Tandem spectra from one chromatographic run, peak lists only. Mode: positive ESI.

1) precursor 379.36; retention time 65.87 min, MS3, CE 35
strong (>30%): 301.0869 333.3394 361.4102
medium (5-30%): 182.8545

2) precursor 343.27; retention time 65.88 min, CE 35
strong (>30%): 325.3206
medium (5-30%): 164.0927
weak (<5%): 224.2101 290.2546 294.3196

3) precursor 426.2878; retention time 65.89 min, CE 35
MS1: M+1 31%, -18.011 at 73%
strong (>30%): 385.1057 408.2644
medium (5-30%): 252.0651 381.4063 399.3424
weak (<5%): 228.2592 321.1027

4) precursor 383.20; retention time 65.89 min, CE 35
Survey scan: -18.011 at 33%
strong (>30%): 323.1725 365.2253
medium (5-30%): 153.1438 193.0858 221.1748 233.8604 267.2480 269.3196 292.3076 295.2048 301.9648 305.1709 309.3023 324.0611 325.3220 337.3197 342.0183 355.2718

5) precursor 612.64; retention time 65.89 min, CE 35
strong (>30%): 235.1564 434.2736 510.3171 512.9922 548.9311 552.2885 581.8657 594.0988 595.1703
medium (5-30%): 209.2215 377.7014 384.4689 436.8140 451.4537 455.2154 465.4300 522.3590 550.4313

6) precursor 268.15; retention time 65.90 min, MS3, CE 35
strong (>30%): 212.0705
medium (5-30%): 252.1598

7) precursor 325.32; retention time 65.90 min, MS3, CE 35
strong (>30%): 247.2690 307.2901
medium (5-30%): 137.0591 154.7394 181.2727 183.2800 187.0147 195.0234 197.0062 207.1336 211.1138 225.1635 255.3328 262.0007 264.7174 269.3370 270.7646 279.2189

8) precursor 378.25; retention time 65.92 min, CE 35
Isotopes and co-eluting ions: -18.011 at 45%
strong (>30%): 121.0374 123.0938 138.9478 144.9971 169.1656 171.0573 176.9982 183.1983 201.1779 260.0731 288.2747 291.3555 294.8259 319.1240 323.0264 334.3481 355.7682 359.7614

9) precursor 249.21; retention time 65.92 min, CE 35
strong (>30%): 172.8338 231.1041
medium (5-30%): 133.0081 147.0113 174.9740 187.0129 189.1346
weak (<5%): 128.8574 171.0099 193.0689 202.9102 220.0166

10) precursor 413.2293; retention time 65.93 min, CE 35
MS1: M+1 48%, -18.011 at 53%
strong (>30%): 395.3821
medium (5-30%): 124.9708 157.9405 222.8963 269.1414 285.0461 291.2453 295.7395 301.2701 323.1654 325.3483 331.1944 341.1635 353.1600 361.2814 369.2324 377.3806 394.7464

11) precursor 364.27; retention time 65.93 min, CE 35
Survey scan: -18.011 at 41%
strong (>30%): 184.9155 203.2318 274.1946 333.3692 346.1789 347.2360 354.7110
medium (5-30%): 137.0757 153.0601 161.1562 187.1449 233.1295 288.0574 297.1259 306.9743 308.2537 311.0921 329.4069

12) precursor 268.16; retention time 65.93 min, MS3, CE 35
strong (>30%): 212.0596
medium (5-30%): 252.1087
weak (<5%): 184.0122

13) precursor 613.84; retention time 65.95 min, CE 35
strong (>30%): 362.3746 385.3735 412.1472 443.3013 470.3506 498.7302 600.6661
medium (5-30%): 552.9550

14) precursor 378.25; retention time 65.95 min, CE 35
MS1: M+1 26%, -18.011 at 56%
strong (>30%): 287.9917 288.9695 360.1801 361.1825
medium (5-30%): 124.8862 135.0816 144.9837 150.8448 169.1040 192.9055 207.1655 243.0260 309.1526 329.0455 333.0653 342.9828 347.1668 357.1975

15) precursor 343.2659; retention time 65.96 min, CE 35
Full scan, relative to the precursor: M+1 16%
strong (>30%): 325.2320
weak (<5%): 307.3567

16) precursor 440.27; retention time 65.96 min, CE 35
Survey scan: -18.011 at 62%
strong (>30%): 422.3689 431.1234
medium (5-30%): 134.9273 183.0314 229.1078 249.2962 261.1656 314.1097 325.0336 336.0409 340.7867 353.1505 382.2690 391.4696 394.3446 405.2295 431.7235
weak (<5%): 350.0658

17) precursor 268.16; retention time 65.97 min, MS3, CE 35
strong (>30%): 212.1202
medium (5-30%): 252.1758

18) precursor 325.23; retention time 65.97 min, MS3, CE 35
strong (>30%): 123.0930 171.2462 247.3136 306.9691
medium (5-30%): 125.1084 131.0493 151.1806 155.1574 163.1491 167.2405 187.0972 197.1510 211.1847

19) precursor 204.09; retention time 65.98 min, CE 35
strong (>30%): 113.9478 168.0124
medium (5-30%): 95.9573 126.0239 137.9879 144.0478 149.9445 156.0108 185.9709
weak (<5%): 127.0574 162.0288

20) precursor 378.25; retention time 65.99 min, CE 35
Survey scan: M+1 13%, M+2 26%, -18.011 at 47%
strong (>30%): 318.1349 327.7986 342.0837 342.9402 360.1516 361.2164 369.0370
medium (5-30%): 133.1044 139.0778 145.0228 225.2588 287.8824 288.8433 295.1599 320.1000 337.1632 340.1401 347.3559

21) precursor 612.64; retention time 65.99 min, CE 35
strong (>30%): 537.0454 549.7431 551.4566 552.4031 568.2393 595.9335
medium (5-30%): 335.2728 455.3281 461.0747 492.5740 524.5324 553.3729 594.3417 604.2491

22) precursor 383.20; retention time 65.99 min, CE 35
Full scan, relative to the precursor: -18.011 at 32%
strong (>30%): 365.1501
medium (5-30%): 179.0174 223.1552 235.1836 237.1185 252.1850 253.2386 281.0305 293.2599 323.3410 325.3295 342.0308 374.3055
weak (<5%): 196.0530 239.2228 283.0585 359.4024 366.3074

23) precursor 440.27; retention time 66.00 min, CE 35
strong (>30%): 226.1820 283.1140 298.3730 319.9085 331.2077 350.3016 376.2538 386.9400 403.8722 405.2947 422.2683
medium (5-30%): 339.0039 345.0259 353.2647 369.3371 381.3953 394.7662 398.2057

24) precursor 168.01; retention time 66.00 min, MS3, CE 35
strong (>30%): 109.9985 125.9097 149.9181
medium (5-30%): 122.0605 127.0440 138.0378
weak (<5%): 107.8055

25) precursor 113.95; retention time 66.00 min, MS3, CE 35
strong (>30%): 95.9457

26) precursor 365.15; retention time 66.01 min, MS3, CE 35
strong (>30%): 147.2755 245.0337 253.4807 280.1917 303.2271 318.2923 319.2487 321.1981 323.5133 337.0661 347.4242
medium (5-30%): 255.1507

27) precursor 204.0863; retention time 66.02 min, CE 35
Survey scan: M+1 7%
strong (>30%): 113.9179 137.9616 167.9454 186.0995
medium (5-30%): 95.9463 126.0141 143.9577 149.9777 155.9913
weak (<5%): 83.9650 110.0718 126.9733 162.0143

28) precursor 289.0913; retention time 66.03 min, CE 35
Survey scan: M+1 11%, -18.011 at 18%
strong (>30%): 213.0442 271.2299 279.9887
medium (5-30%): 97.0422 115.1402 126.9532 175.0157 176.8022 183.0203 189.9932 204.1494 214.9969 235.2003 241.0004 253.1189
weak (<5%): 223.1422

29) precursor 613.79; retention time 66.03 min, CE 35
strong (>30%): 360.2885 463.0279 595.4484
medium (5-30%): 319.2721 362.8985 433.0378 434.5049 538.2791 586.0892 596.2912
weak (<5%): 553.4579

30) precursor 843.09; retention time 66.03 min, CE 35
strong (>30%): 439.0632 572.5851 669.6359 758.9384 825.1285
medium (5-30%): 534.2759 627.9254 747.4547 789.4663

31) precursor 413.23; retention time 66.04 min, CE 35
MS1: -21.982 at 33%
strong (>30%): 395.2569
medium (5-30%): 197.1280 199.0016 242.0388 243.1122 285.1198 301.1985 310.1836 325.2925 367.3097 369.2163 377.2580
weak (<5%): 257.0407 263.1366 283.1349 299.1385 311.3695 338.9926

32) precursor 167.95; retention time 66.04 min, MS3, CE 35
strong (>30%): 109.9877 126.0310 150.0660
medium (5-30%): 93.9178 97.9997 98.7626 109.0766 122.0533 126.9085 138.0614 140.0545
weak (<5%): 124.9213

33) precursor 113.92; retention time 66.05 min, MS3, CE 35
strong (>30%): 95.9184

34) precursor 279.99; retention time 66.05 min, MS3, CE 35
strong (>30%): 250.1210 271.3420
medium (5-30%): 164.2137

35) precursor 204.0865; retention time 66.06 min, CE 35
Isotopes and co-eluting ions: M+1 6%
strong (>30%): 113.9543 168.0019 186.1028
medium (5-30%): 95.9411 126.0283 137.9813 144.0308 149.9198 156.0190
weak (<5%): 126.9646 144.9936 162.9069

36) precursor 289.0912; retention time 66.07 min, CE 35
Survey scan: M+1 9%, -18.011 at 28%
strong (>30%): 126.9573 271.0453 280.1913
medium (5-30%): 110.9366 169.0326 199.8686 202.9779 208.8608 213.0444 214.8371 218.1625 225.1419 231.9973 235.0298 243.1291 252.9089 261.0499 280.8976

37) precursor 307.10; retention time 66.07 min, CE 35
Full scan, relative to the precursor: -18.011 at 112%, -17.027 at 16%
strong (>30%): 144.8899 289.0772
medium (5-30%): 229.0227 243.1366 247.1583 249.0355 261.0823 263.1640 271.1075 278.8663
weak (<5%): 126.8459 169.0040 180.9101 211.0748 219.1965 223.1119 234.8741 253.1425

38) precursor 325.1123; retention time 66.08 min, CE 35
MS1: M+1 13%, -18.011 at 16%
strong (>30%): 236.1238 269.3231 289.8196 308.2907
medium (5-30%): 94.9377 128.9125 162.9087 170.9894 207.9696 217.1673 222.0626 257.1160 258.7288 266.0893 268.2689 270.2159 280.1371 298.1163

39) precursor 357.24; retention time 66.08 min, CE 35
strong (>30%): 339.2289
medium (5-30%): 321.2614
weak (<5%): 227.0928 241.0377 250.2877 263.3063 267.2747 283.1064 296.9219 306.3238 311.7796 313.1597 325.3819

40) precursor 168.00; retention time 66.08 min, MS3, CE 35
strong (>30%): 109.9278 125.9797 138.0800 149.9241
medium (5-30%): 69.3700 87.3899 97.9512 126.9165 139.9715
weak (<5%): 156.9052

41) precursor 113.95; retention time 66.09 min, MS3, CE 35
strong (>30%): 95.8994

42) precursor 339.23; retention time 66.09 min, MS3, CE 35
strong (>30%): 321.3339
medium (5-30%): 183.2764 199.1227 208.9588 243.0545 311.2726
weak (<5%): 211.2299 275.3095 297.0741 303.5339

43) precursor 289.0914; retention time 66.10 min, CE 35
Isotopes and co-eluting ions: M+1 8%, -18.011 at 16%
strong (>30%): 126.9340 253.1570 271.0494
medium (5-30%): 144.8191 191.2373 210.8240 223.0771 225.1053 229.0293 235.0705 243.0748 259.1373 268.2207 271.8634 280.2537
weak (<5%): 200.0160 204.8686 214.9801

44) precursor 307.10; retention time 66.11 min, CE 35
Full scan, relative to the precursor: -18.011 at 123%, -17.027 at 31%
strong (>30%): 145.0609 270.9108 289.2929
medium (5-30%): 123.0577 127.0059 181.0466 182.0241 198.9536 217.1068 219.1415 224.9606 226.1106 231.9090 253.0777 261.0495 265.0655 290.1995 297.3546

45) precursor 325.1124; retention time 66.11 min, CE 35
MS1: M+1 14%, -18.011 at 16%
strong (>30%): 269.2713 290.0253 308.3210
medium (5-30%): 233.2186 235.9973 253.9754 268.2456 270.2919 271.9871 280.7243 289.3463
weak (<5%): 213.1075 215.8952 245.1421 260.2265 290.9619 297.2150 309.2553

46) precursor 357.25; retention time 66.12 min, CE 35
strong (>30%): 339.3665
medium (5-30%): 321.2774

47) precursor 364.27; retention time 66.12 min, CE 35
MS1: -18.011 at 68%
strong (>30%): 203.2420 230.1406 283.2165 315.2675 319.6625 334.2640 346.2412 347.1515 355.0724
medium (5-30%): 126.9811 140.1390 170.9191 192.9058 274.8926 277.0502 305.1876 327.6584 349.4198

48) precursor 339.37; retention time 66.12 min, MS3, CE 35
strong (>30%): 321.3950
medium (5-30%): 211.1436 212.9643 245.4829 254.9513 283.2646 311.3234
weak (<5%): 121.1220 185.0412 199.1738 203.0474 294.9304 311.9390

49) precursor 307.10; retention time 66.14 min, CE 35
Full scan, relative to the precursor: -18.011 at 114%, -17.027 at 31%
strong (>30%): 144.9633 271.1328 289.0627
medium (5-30%): 126.9794 163.0307 211.0263 222.8912 225.0708 229.1234 246.9271 248.2654 252.8472 261.1819 263.2847 266.2446 277.1767 289.9593
weak (<5%): 232.1601

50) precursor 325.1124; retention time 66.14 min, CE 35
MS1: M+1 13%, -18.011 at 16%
strong (>30%): 269.1982 272.0083 289.8149 308.3314
medium (5-30%): 163.0010 164.0583 212.0413 217.8927 230.0829 235.9244 243.1924 266.0193 268.0652 270.2535 282.2899 284.2083 296.1779 309.1734

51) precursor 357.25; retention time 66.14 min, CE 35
strong (>30%): 339.3674
medium (5-30%): 245.2680 321.1934
weak (<5%): 120.8527 151.1212 189.2375 255.1237 257.1995 283.1712 293.2526

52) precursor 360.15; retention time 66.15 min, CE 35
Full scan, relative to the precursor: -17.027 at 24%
strong (>30%): 324.2491 324.9654 341.2711 342.3118
medium (5-30%): 153.1210 175.1094 199.1764 251.2044 270.0531 271.1232 289.0299 306.2143 309.1989 315.1362 319.2245 328.1962 332.0043 343.1078

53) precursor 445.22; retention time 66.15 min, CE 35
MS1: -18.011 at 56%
strong (>30%): 179.2264 213.0998 283.3491 288.8742 313.3513 315.1750 329.1676 331.2305 332.3594 364.4378 371.8361 374.3791 399.2146
medium (5-30%): 270.0781 275.3033 309.0883 385.6803 427.5256

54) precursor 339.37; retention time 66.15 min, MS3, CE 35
strong (>30%): 321.2448
medium (5-30%): 120.8652 135.0886 160.9945 203.1433 297.2131
weak (<5%): 112.0457 133.1108 140.8678 159.1090 187.1053 209.0810 243.0846 269.5527 293.5840 303.1527

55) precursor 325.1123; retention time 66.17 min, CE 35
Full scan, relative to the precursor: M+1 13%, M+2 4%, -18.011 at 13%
strong (>30%): 268.1808 269.2487 288.7897 307.0775
medium (5-30%): 144.8697 162.8774 252.8138 258.7122 271.0606
weak (<5%): 168.9400 213.1553 222.9658 225.0140 227.2043 246.8964 263.2939 278.9003 294.7745

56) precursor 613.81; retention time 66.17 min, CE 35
strong (>30%): 365.7635 434.3070 452.3612 505.9886 550.9560 559.0038 569.3769 570.2959 578.2490 587.4489 595.3530 596.3782
medium (5-30%): 318.2692 450.7495 490.1187 513.2381 529.0944 553.3517

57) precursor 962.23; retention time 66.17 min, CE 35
strong (>30%): 659.1385 726.4495 931.0947 944.5828

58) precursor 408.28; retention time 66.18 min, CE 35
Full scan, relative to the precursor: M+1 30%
strong (>30%): 364.3413 372.7133 390.3200
medium (5-30%): 171.8872 184.9107 194.1261 201.0857 250.9591 282.2954 297.2626 317.8302 328.1158 340.8450 341.6578 360.1909 363.1754 367.3380 391.3044

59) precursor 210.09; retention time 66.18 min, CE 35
strong (>30%): 145.9982 167.8651 181.8334 192.1422 196.0839
medium (5-30%): 83.9134 121.8761 135.0159 164.0309 194.7878

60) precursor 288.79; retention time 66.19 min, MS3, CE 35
strong (>30%): 118.8667 198.4768 271.2646
medium (5-30%): 135.2100 144.9211 188.9993 234.8915

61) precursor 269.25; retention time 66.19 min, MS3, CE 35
strong (>30%): 212.0586 213.1295
weak (<5%): 183.0641 252.2386 253.2839

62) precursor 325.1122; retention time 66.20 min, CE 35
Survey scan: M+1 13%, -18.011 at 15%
strong (>30%): 268.2556 269.1780 288.7990 307.0902
medium (5-30%): 144.8905 162.8101 198.9567 270.9184
weak (<5%): 127.0097 183.9788 192.9476 195.2505 200.0034 243.2072 252.9321 259.2292 265.2373

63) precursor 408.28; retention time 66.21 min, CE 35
strong (>30%): 390.4044
medium (5-30%): 188.0380 210.0649 228.1728 254.2897 307.3716 310.0606 318.1295 325.2059 336.3135 336.9771 341.3132 348.3256 355.4019 362.2962 364.2777 376.3839 391.3348

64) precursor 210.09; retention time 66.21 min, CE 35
strong (>30%): 126.0275 162.1366 182.1002 191.9877 195.1501
medium (5-30%): 108.9356

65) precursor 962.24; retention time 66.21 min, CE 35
strong (>30%): 781.2499 799.5130 844.1690 943.5663
medium (5-30%): 831.8803

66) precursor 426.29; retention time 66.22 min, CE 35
strong (>30%): 133.1039 372.0711 408.3376 409.4584 411.9072 416.8550
medium (5-30%): 245.1531 253.9938 271.1898 276.1623 283.1904 313.2810 331.1354 336.1298 366.4212 377.3304 391.0026 396.1489

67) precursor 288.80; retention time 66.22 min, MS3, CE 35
strong (>30%): 147.5805 247.1840 252.9340 261.3767

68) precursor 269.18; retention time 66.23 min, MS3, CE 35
strong (>30%): 212.0968 213.1770 253.0257

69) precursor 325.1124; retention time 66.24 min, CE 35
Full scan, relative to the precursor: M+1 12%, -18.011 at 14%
strong (>30%): 268.2115 269.2386 288.8973 307.1859
medium (5-30%): 162.8409 252.9034 258.8031 271.0544
weak (<5%): 126.8947 198.9466 233.0942 235.1426 247.0732 279.1144

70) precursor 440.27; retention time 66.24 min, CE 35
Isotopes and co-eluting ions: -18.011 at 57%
strong (>30%): 350.2948 421.3554 422.3525 423.4308
medium (5-30%): 141.1339 187.0843 285.0648 297.0028 305.1122 322.1662 352.3360 353.1668 386.4768 387.4415 394.2043 404.4856 405.3638 409.8229

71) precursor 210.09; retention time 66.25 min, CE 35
strong (>30%): 192.0913
medium (5-30%): 97.0306 109.0620 144.0404 162.9270 165.9273 167.8742 193.1986 195.0026 196.1010 200.8452 207.8939
weak (<5%): 145.9662

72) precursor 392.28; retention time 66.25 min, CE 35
strong (>30%): 148.9214 166.9899 167.9361 259.1225 279.8264 301.8989 349.3517 374.2804
medium (5-30%): 150.1271 180.9685 218.9291 329.9526 333.1502 343.3734 360.9982 365.1834 372.4581 375.1883

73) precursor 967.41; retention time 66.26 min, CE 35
strong (>30%): 651.8431 664.2411 896.2128

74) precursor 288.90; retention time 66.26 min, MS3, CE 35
strong (>30%): 195.6208 229.1359 252.9235 271.0990
medium (5-30%): 84.6964 172.2866 181.1420

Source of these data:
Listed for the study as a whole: food metagenome, blank sample
Instrument: LTQ-FT (Thermo Fisher Scientific)
Sample: food: Honey; organism: food metagenome
Study: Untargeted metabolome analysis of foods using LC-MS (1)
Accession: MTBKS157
